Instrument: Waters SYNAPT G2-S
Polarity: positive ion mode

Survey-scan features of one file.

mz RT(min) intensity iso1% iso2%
245.112 7.75 2.4e2 - -
130.003 7.75 1.3e2 - -
105.026 7.75 1.1e2 - -
281.052 7.75 9.6e1 - -
291.114 7.78 3.5e2 - -
184.881 7.78 2.4e2 - -
213.165 7.78 2.2e2 - -
178.065 7.78 1.5e2 - -
140.991 7.84 2.2e2 - -
171.097 7.84 1.8e2 - -
190.929 7.87 4.3e2 - -
268.910 7.87 3.6e2 - -
227.125 7.87 3.3e2 - -
101.944 7.87 2.1e2 - -
92.960 7.87 1.3e2 - -
281.102 7.90 2.4e2 - -
247.891 7.90 1.7e2 - -
214.138 7.90 1.4e2 - -
167.100 7.90 1.4e2 - -
102.006 7.93 4.2e2 - -
163.035 7.93 1.9e2 - -
149.091 7.93 1.5e2 - -
209.925 7.93 2.5e2 - -
241.886 7.93 1.4e2 - -
214.914 7.95 3.0e2 - -
219.135 7.95 2.9e2 - -
251.017 7.95 2.3e2 - -
179.061 7.95 2.0e2 - -
284.057 7.95 1.5e2 - -
195.118 7.95 1.5e2 - -
243.031 7.96 3.8e2 - -
277.142 7.96 3.2e2 - -
116.970 7.96 2.2e2 - -
125.090 7.96 2.0e2 - -
274.173 7.98 3.7e2 - -
139.001 7.98 3.4e2 - -
219.052 7.98 3.3e2 - -
114.085 7.98 2.1e2 - -
127.026 7.98 1.8e2 - -
258.148 7.98 1.4e2 - -
112.961 7.98 1.2e2 - -
211.091 7.99 4.2e2 - -
107.080 7.99 1.6e2 - -
209.111 7.99 1.5e2 - -
114.965 8.00 2.8e2 - -
90.971 8.00 1.7e2 - -
235.042 8.02 2.5e2 - -
111.962 8.02 1.9e2 - -
174.144 8.02 1.7e2 - -
178.062 8.02 1.2e2 - -
94.959 8.06 3.6e2 - -
216.125 8.06 2.1e2 - -
269.137 8.06 2.1e2 - -
230.890 8.08 2.6e2 - -
140.062 8.08 2.2e2 - -
284.295 8.08 2.0e2 - -
130.060 8.08 1.3e2 - -
167.103 8.08 1.3e2 - -
171.116 8.08 9.8e1 - -
237.166 8.10 2.7e2 - -
273.111 8.10 2.5e2 - -
241.067 8.10 2.3e2 - -
151.918 8.10 9.9e1 - -
192.158 8.12 3.4e2 - -
274.170 8.12 2.2e2 - -
225.110 8.12 1.8e2 - -
207.096 8.12 1.4e2 - -
125.980 8.14 3.7e2 - -
167.913 8.14 1.4e2 - -
282.036 8.14 1.3e2 - -
301.075 8.17 4.4e2 - -
345.193 8.17 2.2e2 - -
261.130 8.17 2.0e2 - -
181.117 8.17 1.6e2 - -
142.962 8.19 3.0e2 - -
181.102 8.19 1.5e2 - -
347.207 8.19 8.6e1 - -
239.124 8.19 8.5e1 - -
126.966 8.20 4.4e2 - -
124.081 8.20 2.6e2 - -
268.912 8.20 2.1e2 - -
154.979 8.20 1.9e2 - -
99.506 8.20 1.3e2 - -
145.029 8.20 9.6e1 - -
236.939 8.22 1.6e2 - -
165.086 8.22 1.3e2 - -
429.252 8.27 2.0e2 - -
109.015 8.27 1.6e2 - -
127.973 8.29 2.0e2 - -
223.129 8.29 2.0e2 - -
119.080 8.29 1.6e2 - -
182.958 8.31 3.5e2 - -
185.112 8.31 3.4e2 - -
138.984 8.31 2.9e2 - -
91.048 8.31 2.2e2 - -
98.978 8.31 1.5e2 - -
138.966 8.31 1.3e2 - -
92.961 8.31 1.1e2 - -
195.909 8.32 4.4e2 - -
251.018 8.32 3.3e2 - -
317.051 8.32 1.3e2 - -
414.275 8.32 1.2e2 - -
171.113 8.32 1.1e2 - -
235.046 8.34 3.1e2 - -
171.097 8.34 2.1e2 - -
181.106 8.34 1.8e2 - -
296.017 8.34 1.7e2 - -
195.117 8.34 1.4e2 - -
252.028 8.35 4.5e2 - -
255.157 8.35 2.8e2 - -
137.958 8.35 2.5e2 - -
302.083 8.35 1.4e2 - -
183.095 8.35 1.2e2 - -
191.936 8.37 2.8e2 - -
140.992 8.37 2.4e2 - -
179.066 8.37 2.3e2 - -
174.143 8.37 1.4e2 - -
115.958 8.39 2.6e2 - -
135.986 8.39 2.3e2 - -
156.037 8.41 2.0e2 - -
269.098 8.41 1.8e2 - -
109.963 8.41 1.5e2 - -
170.092 8.44 2.4e2 - -
293.175 8.44 1.4e2 - -
193.119 8.44 1.0e2 - -
112.950 8.48 4.6e2 - -
200.142 8.48 4.3e2 - -
192.945 8.48 3.4e2 - -
117.954 8.48 2.0e2 - -
176.927 8.48 1.8e2 - -
149.091 8.48 1.8e2 - -
143.955 8.48 1.3e2 - -
183.109 8.50 4.3e2 - -
163.070 8.50 3.4e2 - -
258.056 8.50 2.7e2 - -
269.136 8.50 1.9e2 - -
193.158 8.50 1.2e2 - -
411.283 8.51 2.7e2 - -
230.144 8.51 2.3e2 - -
119.080 8.51 1.6e2 - -
413.274 8.53 3.2e2 - -
131.945 8.53 2.6e2 - -
179.061 8.53 2.2e2 - -
109.095 8.53 2.1e2 - -
429.250 8.53 2.0e2 - -
191.067 8.53 1.1e2 - -
268.021 8.55 1.6e2 - -
287.181 8.55 1.5e2 - -
114.085 8.55 1.3e2 - -
251.125 8.56 3.2e2 - -
183.039 8.56 2.9e2 - -
161.073 8.56 2.5e2 - -
124.950 8.56 2.2e2 - -
139.033 8.56 2.2e2 - -
276.199 8.56 2.0e2 - -
161.056 8.56 1.6e2 - -
209.114 8.58 1.5e2 - -
172.991 8.61 4.1e2 - -
199.129 8.61 3.7e2 - -
114.964 8.61 2.7e2 - -
237.145 8.61 2.0e2 - -
155.064 8.61 1.8e2 - -
274.172 8.61 1.7e2 - -
107.079 8.61 1.7e2 - -
284.293 8.61 9.7e1 - -
331.214 8.64 2.8e2 - -
219.079 8.64 1.4e2 - -
241.884 8.64 1.3e2 - -
102.007 8.68 3.8e2 - -
251.015 8.68 2.3e2 - -
151.917 8.68 2.1e2 - -
89.933 8.70 2.9e2 - -
130.003 8.70 2.1e2 - -
115.959 8.72 2.6e2 - -
175.011 8.72 1.8e2 - -
367.275 8.74 4.1e2 - -
281.052 8.74 3.3e2 - -
227.125 8.74 3.2e2 - -
261.132 8.74 2.8e2 - -
99.506 8.74 2.7e2 - -
208.941 8.74 2.5e2 - -
97.985 8.74 1.6e2 - -
209.926 8.74 1.5e2 - -
280.994 8.74 1.2e2 - -
235.044 8.77 4.3e2 - -
142.961 8.77 3.2e2 - -
94.959 8.77 2.9e2 - -
217.953 8.77 2.9e2 - -
240.089 8.77 2.7e2 - -
158.957 8.77 1.8e2 - -
446.114 8.77 1.5e2 - -
428.287 8.80 3.9e2 - -
101.054 8.80 3.4e2 - -
114.086 8.80 1.9e2 - -
91.014 8.82 2.8e2 - -
357.176 8.82 2.0e2 - -
186.999 8.82 1.4e2 - -
329.158 8.85 3.4e2 - -
215.037 8.85 1.9e2 - -
191.100 8.85 1.6e2 - -
267.061 8.85 1.3e2 - -
115.956 8.90 2.0e2 - -
158.092 8.90 1.3e2 - -
183.109 8.92 3.3e2 - -
127.026 8.92 3.0e2 - -
118.025 8.92 2.9e2 - -
140.063 8.92 2.6e2 - -
172.129 8.92 2.3e2 - -
172.974 8.92 2.2e2 - -
239.123 8.92 2.0e2 - -
387.240 8.92 1.9e2 - -
331.215 8.92 1.8e2 - -
230.888 8.92 1.5e2 - -
161.129 8.92 1.4e2 - -
413.275 8.95 3.8e2 - -
182.959 8.95 3.2e2 - -
133.057 8.95 2.9e2 - -
273.122 8.95 2.3e2 - -
181.103 8.95 1.4e2 - -
397.171 8.95 1.2e2 - -
171.145 8.99 2.3e2 - -
268.910 8.99 1.7e2 - -
156.038 8.99 1.7e2 - -
335.241 9.02 4.4e2 - -
124.082 9.02 2.1e2 - -
124.959 9.02 2.0e2 - -
201.884 9.02 1.7e2 - -
236.169 9.04 2.5e2 - -
269.136 9.04 1.9e2 - -
155.065 9.04 1.6e2 - -
180.172 9.06 3.3e2 - -
158.956 9.06 2.6e2 - -
191.937 9.06 2.2e2 - -
236.938 9.06 1.6e2 - -
130.961 9.07 3.9e2 - -
124.949 9.11 1.5e2 - -
95.079 9.16 2.8e2 - -
107.079 9.19 4.5e2 - -
121.095 9.19 3.7e2 - -
109.095 9.19 3.5e2 - -
411.286 9.23 4.2e2 - -
242.608 9.23 3.9e2 - -
604.210 9.32 2.9e2 - -
315.181 9.32 2.5e2 - -
195.909 9.35 2.7e2 - -
245.133 9.35 2.5e2 - -
265.177 9.35 2.0e2 - -
112.950 9.38 3.5e2 - -
221.152 9.38 2.0e2 - -
181.929 9.42 1.8e2 - -
225.909 9.42 1.7e2 - -
145.095 9.45 2.7e2 - -
172.166 9.45 2.3e2 - -
142.960 9.45 1.7e2 - -
194.115 9.48 3.8e2 - -
137.036 9.48 3.3e2 - -
233.111 9.48 2.8e2 - -
332.228 9.48 2.6e2 - -
125.980 9.48 2.4e2 - -
147.111 9.48 2.2e2 - -
331.215 9.48 1.3e2 - -
116.969 9.48 1.2e2 - -
208.943 9.48 1.2e2 - -
293.110 9.48 9.4e1 - -
199.177 9.54 3.0e2 - -
214.915 9.54 2.4e2 - -
183.092 9.54 1.8e2 - -
295.157 9.54 1.1e2 - -
239.161 9.57 2.1e2 - -
255.120 9.57 1.5e2 - -
227.125 9.60 3.0e2 - -
174.144 9.60 3.0e2 - -
171.144 9.60 2.8e2 - -
140.062 9.60 2.7e2 - -
232.624 9.60 1.9e2 - -
155.064 9.60 1.9e2 - -
357.176 9.60 1.7e2 - -
157.078 9.63 3.3e2 - -
274.171 9.63 1.9e2 - -
414.280 9.63 1.3e2 - -
125.959 9.63 1.2e2 - -
429.248 9.63 1.1e2 - -
308.212 9.66 4.3e2 - -
233.076 9.66 3.3e2 - -
219.136 9.66 1.2e2 - -
228.195 9.68 4.4e2 - -
184.881 9.68 3.9e2 - -
156.037 9.68 2.6e2 - -
149.018 9.68 2.5e2 - -
94.959 9.68 2.5e2 - -
126.955 9.68 2.0e2 - -
189.088 9.68 1.8e2 - -
158.092 9.68 1.7e2 - -
145.030 9.68 1.7e2 - -
179.103 9.68 1.4e2 - -
222.122 9.68 9.7e1 - -
114.964 9.74 3.2e2 - -
284.241 9.74 2.2e2 - -
135.110 9.74 2.1e2 - -
251.162 9.74 1.9e2 - -
281.170 9.74 1.5e2 - -
144.976 9.77 4.3e2 - -
95.078 9.77 2.3e2 - -
191.101 9.77 2.0e2 - -
182.185 9.77 2.0e2 - -
179.060 9.77 1.8e2 - -
109.963 9.77 1.7e2 - -
159.075 9.77 1.5e2 - -
194.114 9.80 4.1e2 - -
229.136 9.80 3.1e2 - -
357.179 9.80 2.5e2 - -
191.939 9.80 2.5e2 - -
309.206 9.80 2.4e2 - -
102.006 9.80 1.9e2 - -
312.330 9.80 1.6e2 - -
253.139 9.82 3.9e2 - -
270.101 9.82 2.0e2 - -
343.191 9.85 3.8e2 - -
236.165 9.85 3.4e2 - -
265.141 9.85 2.2e2 - -
89.933 9.85 2.0e2 - -
255.121 9.85 1.4e2 - -
78.993 9.85 1.3e2 - -
133.096 9.88 3.7e2 - -
130.961 9.88 3.4e2 - -
209.111 9.88 3.4e2 - -
207.172 9.88 2.0e2 - -
345.206 9.88 1.7e2 - -
313.909 9.88 1.2e2 - -
397.167 9.90 2.8e2 - -
171.115 9.90 2.8e2 - -
173.127 9.90 2.7e2 - -
267.196 9.90 2.4e2 - -
234.620 9.90 2.2e2 - -
187.143 9.90 1.7e2 - -
271.086 9.90 1.5e2 - -
179.081 9.90 1.1e2 - -
305.155 9.95 4.5e2 - -
233.078 9.95 4.1e2 - -
200.233 9.95 2.8e2 - -
147.112 9.95 2.6e2 - -
251.126 9.95 2.4e2 - -
102.085 9.95 2.4e2 - -
453.223 9.95 2.4e2 - -
117.954 9.95 2.3e2 - -
213.106 9.95 2.3e2 - -
284.295 9.95 1.6e2 - -
305.214 9.95 1.1e2 - -
131.944 9.95 9.3e1 - -
173.075 9.97 4.5e2 - -
170.093 9.97 2.9e2 - -
284.237 9.97 1.9e2 - -
172.128 9.97 1.7e2 - -
193.118 9.97 1.4e2 - -
243.156 9.97 1.1e2 - -
195.134 9.99 4.6e2 - -
351.258 9.99 2.1e2 - -
504.289 9.99 1.9e2 - -
265.176 9.99 1.5e2 - -
137.959 10.00 3.4e2 - -
200.143 10.00 3.2e2 - -
397.169 10.00 3.2e2 - -
295.192 10.00 2.6e2 - -
244.129 10.00 1.8e2 - -
232.888 10.00 1.5e2 - -
247.130 10.00 1.2e2 - -
327.183 10.00 1.1e2 - -
287.110 10.00 1.1e2 - -
183.110 10.02 3.5e2 - -
504.278 10.02 2.8e2 - -
165.986 10.02 2.4e2 - -
209.152 10.02 2.4e2 - -
203.104 10.02 1.8e2 - -
181.118 10.02 1.6e2 - -
140.986 10.02 1.4e2 - -
269.135 10.02 1.0e2 - -
72.930 10.03 4.2e2 - -
104.002 10.03 3.5e2 - -
219.053 10.03 2.8e2 - -
262.113 10.03 2.0e2 - -
305.171 10.03 1.3e2 - -
291.160 10.05 4.0e2 - -
489.317 10.05 3.6e2 - -
558.440 10.05 2.5e2 - -
122.957 10.05 1.8e2 - -
163.034 10.05 1.4e2 - -
383.180 10.05 1.2e2 - -
225.911 10.05 1.2e2 - -
81.063 10.05 1.2e2 - -
297.167 10.08 3.9e2 - -
103.949 10.08 3.1e2 - -
163.144 10.08 1.8e2 - -
142.984 10.08 1.6e2 - -
197.914 10.08 1.5e2 - -
111.963 10.08 1.0e2 - -
504.285 10.10 2.6e2 - -
249.144 10.10 2.3e2 - -
264.081 10.12 4.1e2 - -
251.165 10.12 2.5e2 - -
78.992 10.12 2.1e2 - -
